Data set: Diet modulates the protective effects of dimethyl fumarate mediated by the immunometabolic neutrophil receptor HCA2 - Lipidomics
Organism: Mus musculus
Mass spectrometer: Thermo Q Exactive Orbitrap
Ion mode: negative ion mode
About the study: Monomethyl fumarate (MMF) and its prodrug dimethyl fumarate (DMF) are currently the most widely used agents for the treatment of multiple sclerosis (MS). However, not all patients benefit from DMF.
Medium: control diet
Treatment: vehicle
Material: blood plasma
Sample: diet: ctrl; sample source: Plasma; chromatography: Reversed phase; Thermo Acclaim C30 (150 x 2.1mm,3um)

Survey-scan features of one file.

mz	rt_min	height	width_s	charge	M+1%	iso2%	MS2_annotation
1081.6463	2.49	7.8e5	11	-	-	-
1057.6462	2.49	7.7e5	11	-	-	-
524.2772	2.55	7.4e6	11	1	28	5	LPE 22:6, C27H44NO7P [M-H]-
1131.6612	2.55	7.0e6	13	1	72	23
582.2828	2.55	4.1e6	13	1	32	-
656.3176	2.55	1.0e6	16	1	38	-
632.3557	2.55	1.0e6	13	-	-	-
1718.9806	2.55	7.5e5	11	-	-	-
588.3297	2.59	9.7e7	13	1	32	7
528.3084	2.59	5.4e7	13	1	31	6
1107.6614	2.59	2.1e7	13	1	62	20
303.2322	2.59	3.9e6	15	1	21	-
1650.9937	2.59	2.3e6	13	1	87	65
1175.6473	2.59	1.6e6	13	1	60	-
1043.6099	2.59	1.1e6	13	-	-	-
1694.9801	2.59	9.6e5	12	-	-	-
602.3455	2.59	7.8e5	13	-	-	-
500.2774	2.63	8.8e6	12	1	25	5
1626.9900	2.63	4.5e6	13	1	85	43
578.3449	2.63	2.1e6	12	1	33	-
564.3756	2.63	1.6e6	12	-	-	-
564.2931	2.63	1.4e6	9	-	-	-
2146.3144	2.63	1.4e6	9	1	121	-
564.3296	2.66	2.4e8	12	1	30	6
504.3087	2.66	1.3e8	12	1	26	5
1083.6614	2.66	3.6e7	12	1	63	19
279.2322	2.66	9.3e6	12	1	21	-
1602.9907	2.66	7.9e6	9	1	84	34
558.2828	2.66	4.8e6	12	1	29	-
1151.6478	2.66	3.5e6	12	1	47	20
608.3560	2.66	3.0e6	12	1	24	-
526.3138	2.66	2.7e6	12	1	21	-
632.3173	2.66	2.6e6	17	1	26	-	C28H52NNaO11P-
614.3457	2.66	2.2e6	12	1	29	-	LPC 22:5, C30H52NO7P [M+HCOO]-
1019.6096	2.66	1.8e6	12	1	68	-
2122.3173	2.66	1.7e6	9	1	123	-
1670.9774	2.66	1.5e6	7	1	126	51
1127.6883	2.66	8.3e5	9	-	-	-
476.2773	2.70	6.4e6	12	1	24	3	LPE 18:2, C23H44NO7P [M-H]-
554.3240	2.70	1.6e6	12	-	-	-
995.6096	2.70	1.3e6	9	1	66	-
1219.6335	2.70	7.7e5	14	1	84	-
534.2829	2.75	3.4e6	14	1	28	-
571.2881	2.78	1.0e6	11	1	27	-	LPI 16:0, C25H49O12P [M-H]-
552.3300	2.83	8.1e5	16	-	-	-
1059.6626	2.86	1.1e6	9	1	55	-
590.3458	2.89	9.4e6	15	1	29	5	LPC 20:3, C28H52NO7P [M+HCOO]-
530.3245	2.89	5.9e6	12	1	30	6
1086.6812	2.89	9.0e5	14	-	-	-
1103.6492	3.06	3.9e6	16	1	55	18
608.3173	3.06	2.3e6	28	1	40	10
1171.6368	3.06	9.4e5	23	-	-	-
1666.9669	3.06	7.7e5	13	1	78	39
540.3301	3.12	3.2e8	13	1	28	5
480.3088	3.12	1.1e8	13	1	26	4	C23H47NO7P-
1035.6626	3.12	6.7e7	10	1	55	17
1530.9924	3.12	1.7e7	10	1	86	41
2026.3190	3.12	6.3e6	10	1	106	61
255.2326	3.12	4.3e6	13	1	23	-
1598.9794	3.12	2.7e6	13	1	92	39
554.3452	3.12	2.5e6	13	1	41	-
584.3560	3.12	2.4e6	16	1	40	-
2521.6424	3.12	2.4e6	10	1	139	104
2094.3019	3.12	1.2e6	13	1	154	-
2052.3362	3.12	1.1e6	13	1	109	-
2589.6254	3.12	8.5e5	9	-	-	-
1049.6766	3.12	8.4e5	16	1	44	-
530.3012	3.12	8.4e5	16	-	-	-
1557.0077	3.17	2.6e6	16	1	97	48
1564.0496	3.17	8.6e5	13	1	109	-
1061.6779	3.20	1.0e7	16	1	57	22
452.2776	3.20	9.2e6	13	1	23	3	LPE 16:0, C21H44NO7P [M-H]-
1068.7219	3.20	3.3e6	10	1	60	21
947.6103	3.20	2.1e6	14	1	49	-
616.3614	3.20	7.9e5	18	-	-	-	LPC 22:4, C30H54NO7P [M+HCOO]-
1624.9941	3.20	7.6e5	10	1	83	62
573.3895	3.24	2.2e7	13	1	32	6
513.3683	3.24	1.4e7	13	1	26	4
510.2828	3.24	4.4e6	16	1	29	5
281.2481	3.24	3.5e6	13	1	19	-
1583.0232	3.24	2.0e6	9	1	74	39
572.3831	3.24	1.7e6	13	-	-	-
1129.6648	3.24	1.6e6	13	1	62	-
973.6262	3.24	1.2e6	9	1	66	-
288.2921	3.24	1.1e6	13	1	20	-
610.3714	3.24	9.2e5	13	-	-	-
512.3620	3.24	9.1e5	9	-	-	-
1590.0656	3.24	8.7e5	9	1	85	-
1651.0105	3.24	7.3e5	9	1	87	65
566.3457	3.29	8.4e7	13	1	30	6	LPC 18:1, C26H52NO7P [M+HCOO]-
506.3244	3.29	4.8e7	13	1	27	5
1087.6934	3.29	6.7e6	11	1	61	22
1094.7370	3.29	3.3e6	13	1	53	16
634.3336	3.29	1.7e6	13	1	35	-	C28H54NNaO11P-
1155.6807	3.29	1.3e6	11	1	65	27
1609.0386	3.29	9.8e5	11	1	101	45
485.3376	3.33	5.7e6	13	1	24	-
473.2823	3.33	1.2e6	11	1	27	-
1006.6858	3.33	9.6e5	11	1	55	18
544.3463	3.33	8.2e5	13	1	17	-
478.2937	3.38	4.1e6	13	1	26	-
536.2995	3.38	1.7e6	13	1	26	-
592.3628	3.46	2.2e6	13	1	34	6	LPC 20:2, C28H54NO7P [M+HCOO]-
532.3416	3.46	1.5e6	13	1	31	6	C27H51NO7P-
655.4229	3.51	2.4e6	10	1	45	9
466.3309	3.60	2.6e6	12	1	26	4	C23H49NO6P-
526.3524	3.60	2.2e6	12	1	27	5
554.3474	3.64	3.7e6	14	1	30	6
494.3262	3.64	1.7e6	14	1	27	4	C24H49NO7P-
660.1692	3.67	1.9e6	20	1	41	9
570.1731	3.67	1.1e6	20	1	36	8
602.1634	3.67	7.9e5	17	1	41	8
492.3469	3.71	1.2e6	10	1	25	4
552.3685	3.71	1.0e6	10	1	28	4
599.3215	3.74	6.2e6	10	1	29	7
327.2326	3.89	1.7e6	8	1	22	-	C22H31O2-
1227.6993	3.95	2.6e6	22	1	58	25
568.3616	3.99	2.3e8	10	1	31	6
508.3402	3.99	1.4e8	10	1	29	5
1091.7252	3.99	4.2e7	10	1	60	20
1615.0860	3.99	1.1e7	10	1	85	44
283.2638	3.99	1.0e7	10	1	21	2
1159.7125	3.99	6.2e6	13	1	65	23
1683.0749	3.99	4.1e6	10	1	89	48
636.3494	3.99	4.0e6	22	1	31	6
2138.4434	3.99	3.9e6	10	1	114	79
2206.4294	3.99	2.5e6	10	1	114	69
612.3878	3.99	2.1e6	10	1	26	5
1751.0618	3.99	1.8e6	15	1	85	47
582.3773	3.99	1.8e6	13	1	27	-
2730.7893	3.99	1.5e6	10	1	88	-
2274.4137	3.99	1.1e6	10	1	102	76
558.3325	3.99	8.6e5	13	1	21	28
2664.8080	3.99	7.5e5	15	-	-	-
538.3146	4.05	7.0e6	11	1	29	-
594.3771	4.05	3.7e6	11	1	35	6	LPC 20:1, C28H56NO7P [M+HCOO]-
534.3560	4.05	2.7e6	11	1	24	-
1003.6735	4.05	2.5e6	9	1	52	14
303.2325	4.05	1.1e6	11	-	-	-	C20H31O2-
568.4087	4.05	9.1e5	13	1	41	-
1117.7412	4.05	7.6e5	11	1	64	38
480.3095	4.09	1.1e7	11	1	26	4
1295.6869	4.09	9.3e5	24	1	72	23
704.3377	4.14	1.4e6	28	1	31	7
772.3263	4.14	7.5e5	12	1	36	-
583.2602	4.30	8.8e5	10	1	37	7
582.3816	4.38	1.7e6	9	1	31	7
522.3598	4.38	1.2e6	9	1	28	5	C26H53NO7P-
464.3173	4.41	7.4e5	9	1	26	-	C23H47NO6P-
501.3179	4.56	7.4e5	14	1	32	6
355.1598	4.72	9.2e5	8	1	21	-
596.3967	4.83	1.2e6	10	1	32	6	LPC 20:0, C28H58NO7P [M+HCOO]-
536.3751	4.83	1.0e6	10	1	31	6	C27H55NO7P-
465.3045	5.01	4.9e7	9	1	30	3
533.2920	5.01	3.3e6	9	1	33	5
953.5990	5.01	1.9e6	9	1	64	23
601.2797	5.01	1.4e6	9	1	34	5
669.2676	5.01	1.1e6	9	1	31	6
737.2552	5.01	8.3e5	11	1	34	10
1021.5867	5.01	8.1e5	9	1	65	30
550.2824	5.04	1.0e6	11	1	33	-
913.5872	5.21	1.1e6	9	1	60	-
915.6022	5.23	4.6e6	9	1	56	19
961.6082	5.23	1.2e6	9	1	65	22
951.5793	5.23	9.6e5	9	1	65	52
479.3215	5.31	3.3e6	9	1	31	4
493.3365	5.68	2.0e6	10	1	31	4
762.5360	5.71	8.8e5	11	1	48	15
804.5079	5.74	2.7e6	11	1	51	16
872.4955	5.74	1.0e6	11	1	55	13
940.4833	5.77	9.0e5	11	1	49	20
736.5205	5.79	2.4e7	11	1	47	12
409.3120	5.83	8.2e5	10	1	32	4
579.3925	6.24	8.7e5	10	1	35	8	C33H55O8-
604.4640	6.26	9.7e5	10	1	36	7
574.4526	6.50	1.6e6	11	1	34	6
618.4788	6.68	9.2e5	9	1	36	8
621.4382	6.86	8.4e5	11	1	45	10
719.5353	6.93	1.1e6	14	1	42	11	SM 32:1;O2, C37H75N2O6P [M+HCOO]-
822.5305	6.93	8.4e5	12	1	53	-
764.5516	6.99	3.6e6	11	1	48	15
824.5453	7.01	5.8e6	13	1	50	13
915.5998	7.01	9.0e5	11	1	59	22
1370.7787	7.06	6.6e6	12	1	72	31	C65H116N3O27-
857.5186	7.06	1.1e6	12	1	51	16
1438.7663	7.06	1.0e6	12	1	69	32
848.5452	7.10	6.2e6	16	1	48	-	PC 38:7, C46H78NO8P [M+HCOO]-
898.5609	7.10	4.0e6	12	1	54	17	PC 42:10, C50H80NO8P [M+HCOO]-
745.5508	7.15	1.1e7	12	1	43	11	C40H78N2O8P-
685.5291	7.15	4.2e6	12	1	39	10	C38H74N2O6P-
813.5384	7.15	1.7e6	13	-	-	-	C41H79N2NaO10P-
881.5231	7.15	1.4e6	16	1	50	-
949.5126	7.15	7.7e5	13	1	52	13
1167.7013	7.19	7.3e5	12	1	62	25
798.5299	7.28	1.2e6	16	1	46	13	PC 34:4, C42H76NO8P [M+HCOO]-
874.5611	7.37	1.3e7	15	1	55	16
942.5484	7.37	1.8e6	15	1	54	17
588.4667	7.37	1.4e6	11	1	40	6
814.5414	7.37	9.1e5	28	1	49	13
1078.5231	7.37	7.4e5	15	1	63	23
1010.5359	7.41	1.2e6	15	1	52	18
652.4562	7.41	7.6e5	13	1	39	10	LPC 24:0, C32H66NO7P [M+HCOO]-
826.5516	7.45	1.4e6	17	-	-	-
892.5323	7.45	1.2e6	16	1	50	-
960.5194	7.45	8.0e5	16	1	53	-
774.5294	7.49	3.8e6	15	1	45	12	PC 32:2, C40H76NO8P [M+HCOO]-
714.5081	7.49	7.5e5	15	1	42	10
881.5191	7.53	3.5e6	13	1	52	17	PI 38:6, C47H79O13P [M-H]-
848.5450	7.60	2.6e6	14	1	52	-	C46H78NO8P [M+HCOO]-
733.5502	7.62	3.8e6	10	1	41	11
868.5317	7.62	2.7e6	17	1	52	14	C44H80NNaO12P-
836.5446	7.62	1.7e6	16	1	54	-	C46H79NO10P-
673.5284	7.62	1.7e6	14	1	35	10
936.5195	7.62	1.5e6	19	1	58	18
1004.5065	7.62	1.0e6	16	1	60	21
765.5760	7.62	8.0e5	16	1	48	-
800.5449	7.68	2.9e7	20	1	48	14	PC 34:3, C42H78NO8P [M+HCOO]-
740.5234	7.68	4.1e6	20	1	45	13	C41H76NO8P [M-H]-
786.5077	7.68	8.4e5	12	1	46	29	C45H74NO8P [M-H]-
850.5604	7.73	4.8e7	13	1	52	15	PC 38:6, C46H80NO8P [M+HCOO]-
918.5478	7.73	4.1e6	13	1	57	16	C48H82NNaO12P-
790.5400	7.73	4.1e6	16	1	45	14
986.5349	7.73	2.2e6	15	1	52	16
1606.1035	7.73	1.3e6	19	1	99	-
1054.5221	7.73	1.1e6	15	1	53	23
736.4923	7.73	9.5e5	13	-	-	-	C41H72NO8P [M-H]-
1656.1206	7.73	9.1e5	13	1	125	-
1674.0924	7.73	9.0e5	15	1	121	-
1724.1072	7.73	7.8e5	10	1	85	-
1742.0741	7.73	7.7e5	25	1	116	-
732.5631	7.79	3.3e6	13	-	-	-
778.5684	7.79	1.4e6	13	1	47	-
857.5185	7.84	9.0e7	17	1	50	15
824.5452	7.84	1.8e7	13	1	49	-	PC 36:5, C44H78NO8P [M+HCOO]-
925.5060	7.84	6.8e6	13	1	51	15
993.4937	7.84	2.4e6	13	1	58	16
764.5233	7.84	2.2e6	13	1	40	-	C43H76NO8P [M-H]-
763.5604	7.84	1.8e6	13	1	44	-
1716.0436	7.84	1.7e6	13	1	95	59
1061.4809	7.84	1.4e6	9	-	-	-
1663.0796	7.84	1.2e6	9	1	84	-
892.5320	7.84	1.2e6	13	1	56	-	C46H80NNaO12P-
1613.0595	7.84	8.5e5	9	1	85	-
1740.0300	7.84	8.3e5	9	-	-	-
1639.0778	7.90	2.2e6	16	1	99	54
1707.0638	7.90	1.3e6	16	1	90	47
826.5609	7.94	8.0e7	16	1	49	14
766.5391	7.94	8.3e6	16	1	46	11
894.5478	7.94	4.9e6	19	1	54	16
1608.1184	7.94	2.5e6	16	1	103	47
1676.1074	7.94	1.4e6	16	1	103	59
1744.0922	7.94	9.6e5	16	1	76	46
883.5344	8.01	3.3e7	13	1	52	15
812.5457	8.01	2.5e6	16	1	49	-
951.5220	8.01	2.2e6	16	1	53	15	C48H81NaO15P-
962.5354	8.01	1.8e6	22	1	62	18
1665.0934	8.01	1.5e6	16	1	94	55
762.5075	8.01	1.4e6	16	1	49	-	C43H74NO8P [M-H]-
1019.5098	8.01	8.4e5	16	1	54	-
1733.0772	8.01	7.6e5	19	1	108	59
833.5190	8.06	2.2e7	16	1	49	14	PI 34:2, C43H79O13P [M-H]-
1615.0751	8.06	7.7e5	16	1	88	42
901.5068	8.11	1.8e6	12	1	48	16	C44H79NaO15P-
1030.5232	8.11	9.5e5	25	1	52	16
969.4934	8.11	9.2e5	12	1	45	15
716.5689	8.11	7.4e5	12	1	45	-
838.5612	8.16	1.5e6	17	1	49	-
1474.8422	8.16	1.1e6	14	1	84	41
859.5350	8.21	1.0e7	14	1	49	15
820.5146	8.21	6.5e6	14	1	49	16
927.5234	8.21	1.2e6	11	1	51	17
888.5019	8.21	1.0e6	11	1	48	-
728.5245	8.26	1.2e6	14	1	46	-	C40H76NO8P [M-H]-
936.5207	8.26	7.6e5	17	-	-	-
1175.7763	8.29	9.8e6	14	1	76	32	C73H107O12-
788.5459	8.29	7.9e6	14	1	46	-
1173.7618	8.29	2.7e6	14	1	82	-
846.5300	8.29	1.7e6	14	1	51	-
738.5091	8.29	1.4e6	11	1	46	-
1221.7813	8.29	9.1e5	11	1	81	-
986.5349	8.34	2.3e6	27	1	54	17
1794.0991	8.34	1.0e6	21	-	-	-
1606.1024	8.34	7.9e5	11	1	94	-
918.5479	8.39	8.4e6	21	1	54	18	C48H82NNaO12P-
1724.1062	8.39	3.7e6	15	-	-	-
814.5609	8.39	2.7e6	18	-	-	-	PC 35:3, C43H80NO8P [M+HCOO]-
894.5867	8.39	1.4e6	18	1	58	18	C49H85NO11P-
840.5330	8.39	1.3e6	18	1	39	36
850.5610	8.44	3.5e8	18	1	53	16	PC 38:6, C46H80NO8P [M+HCOO]-
747.5661	8.44	8.0e7	15	1	44	12
790.5392	8.44	3.5e7	18	1	49	15
687.5444	8.44	2.9e7	15	1	44	10
1656.1206	8.44	2.4e7	14	1	110	60
1553.1251	8.44	1.1e7	11	1	103	53
828.5639	8.44	4.9e6	18	1	44	16
864.5753	8.44	3.6e6	18	1	63	17	C47H82NO8P [M+HCOO]-
2461.6687	8.44	3.5e6	11	1	162	-
2358.6768	8.44	2.4e6	11	1	160	-
815.5578	8.44	2.4e6	21	-	-	-
1621.1127	8.44	2.2e6	20	1	102	47
1450.1314	8.44	1.6e6	15	1	105	48
2529.6539	8.44	1.0e6	15	1	169	-
2426.6620	8.44	1.0e6	11	1	141	-
2256.6863	8.44	9.8e5	11	-	-	-
761.5842	8.44	7.3e5	15	1	53	-
714.5532	8.47	1.0e6	12	1	56	-
1689.1000	8.47	7.2e5	21	1	93	51
1682.1337	8.53	5.3e6	12	1	93	49
750.5295	8.53	1.7e6	15	1	49	21
1579.1423	8.53	1.6e6	12	1	96	38
1750.1181	8.53	1.2e6	15	1	125	57
876.5762	8.59	5.7e7	15	1	54	17	C49H83NO10P-
796.5136	8.59	5.6e6	14	1	45	14
816.5554	8.59	4.5e6	15	1	50	14
944.5637	8.59	3.1e6	17	1	54	15
1589.1974	8.59	1.8e6	10	-	-	-
1709.1563	8.59	1.0e6	14	-	-	-
782.6385	8.64	3.5e7	14	1	47	12
722.6169	8.64	8.6e6	14	1	44	11
753.5421	8.64	4.1e6	14	1	41	12
850.6221	8.64	2.6e6	14	1	44	-
781.6322	8.64	1.5e6	14	-	-	-
1398.8099	8.64	1.5e6	14	1	72	-
885.5486	8.64	1.3e6	14	1	48	-	C47H83O13P [M-H]-
1012.5507	8.64	9.1e5	14	-	-	-
849.6145	8.64	8.3e5	14	-	-	-
822.5301	8.70	5.2e6	14	1	51	16
871.5344	8.70	4.9e6	14	1	54	-	PI 37:4, C46H81O13P [M-H]-
836.5815	8.70	2.4e6	14	1	51	-
776.5452	8.76	1.2e7	17	1	44	12
773.5815	8.76	2.8e6	17	1	47	-	SM 36:2;O2, C41H81N2O6P [M+HCOO]-
716.5237	8.76	2.3e6	13	1	35	10
1632.1135	8.76	1.5e6	14	1	103	-
1564.1974	8.76	1.4e6	10	1	84	-
1744.0937	8.76	1.2e6	14	1	101	46
962.5351	8.76	8.5e5	21	1	62	-
830.4957	8.76	8.3e5	10	-	-	-
2526.6455	8.76	7.9e5	20	1	71	-
826.5613	8.82	4.7e8	18	1	50	14
766.5392	8.82	5.7e7	18	1	46	12
1608.1198	8.82	4.3e7	18	1	99	50
762.5082	8.82	2.0e7	14	1	50	12	PE 38:6, C43H74NO8P [M-H]-
894.5478	8.82	8.1e6	18	1	54	15
2389.6710	8.82	7.1e6	10	1	146	-
840.5754	8.82	5.3e6	18	1	45	14
1676.1080	8.82	4.4e6	18	1	102	56
2459.6651	8.82	1.9e6	21	1	53	-
1558.1037	8.82	1.9e6	14	1	94	-
902.5918	8.82	1.9e6	14	1	38	-	C51H85NO10P-
870.5873	8.82	1.8e6	18	1	60	18
767.4857	8.82	1.0e6	14	1	43	-	C42H73O10P [M-H]-
740.5469	8.86	3.8e7	17	1	45	-
1522.1064	8.86	3.9e6	14	1	90	41
739.5404	8.86	2.5e6	17	-	-	-
772.5138	8.86	2.4e6	14	1	41	-
826.4959	8.86	2.0e6	14	-	-	-
816.5297	8.86	1.3e6	21	1	53	-
2304.6607	8.86	1.1e6	14	-	-	-
852.5759	8.93	1.2e8	17	1	53	15	PC 38:5, C46H82NO8P [M+HCOO]-
1634.1347	8.93	1.5e7	14	1	98	50
792.5560	8.93	1.1e7	14	1	49	13
788.5236	8.93	5.1e6	14	1	47	-	PE 40:7, C45H76NO8P [M-H]-
1660.1519	8.93	3.0e6	14	1	98	49
920.5634	8.93	2.7e6	14	1	55	-
698.5578	8.93	2.7e6	14	1	34	-
2415.6818	8.93	2.6e6	14	1	135	-
1702.1236	8.93	2.0e6	10	1	96	-
2442.7016	8.93	1.4e6	10	-	-	-
866.5903	8.93	1.2e6	17	1	52	-	C48H85NO10P-
2485.6798	8.93	1.0e6	10	-	-	-
1549.1243	8.93	9.3e5	10	-	-	-
1584.1197	8.99	1.1e7	13	1	101	-
1611.1341	8.99	1.1e7	23	-	-	-
1679.1219	8.99	1.4e6	20	-	-	-
1652.1138	8.99	1.3e6	17	1	119	-
864.5757	8.99	1.1e6	14	-	-	-	C48H83NO10P-
1498.1063	8.99	9.6e5	13	-	-	-
2365.6705	8.99	9.5e5	20	1	110	-
2419.7065	8.99	9.4e5	14	-	-	-
2410.6609	8.99	8.1e5	19	-	-	-
2367.6850	9.05	3.1e6	13	1	112	75
2341.6705	9.05	1.8e6	13	1	166	-
802.5615	9.09	6.7e8	15	1	48	13
742.5397	9.09	1.0e8	15	1	45	11
1560.1211	9.09	8.8e7	12	1	94	49
2317.6725	9.09	1.5e7	12	1	147	102
870.5480	9.09	7.3e6	26	1	48	15
816.5758	9.09	6.4e6	15	1	50	15	PC 34:2, C42H80NO8P [M+CH3COO]-
1628.1067	9.09	4.3e6	19	1	95	55
846.5859	9.09	2.2e6	15	1	61	22
2385.6603	9.09	1.5e6	15	1	126	-
743.4876	9.09	1.4e6	15	1	41	-
749.5817	9.09	1.3e6	15	1	51	-	SM 34:0;O2, C39H81N2O6P [M+HCOO]-
1575.1392	9.09	1.1e6	12	-	-	-
257.6369	9.09	8.9e5	12	-	-	-
830.5343	9.14	4.8e6	8	1	55	-
804.5218	9.14	4.5e6	23	1	59	-
722.5135	9.14	3.3e6	9	1	37	-
798.5296	9.14	2.3e6	23	1	42	-
792.5296	9.14	1.2e6	15	1	57	48
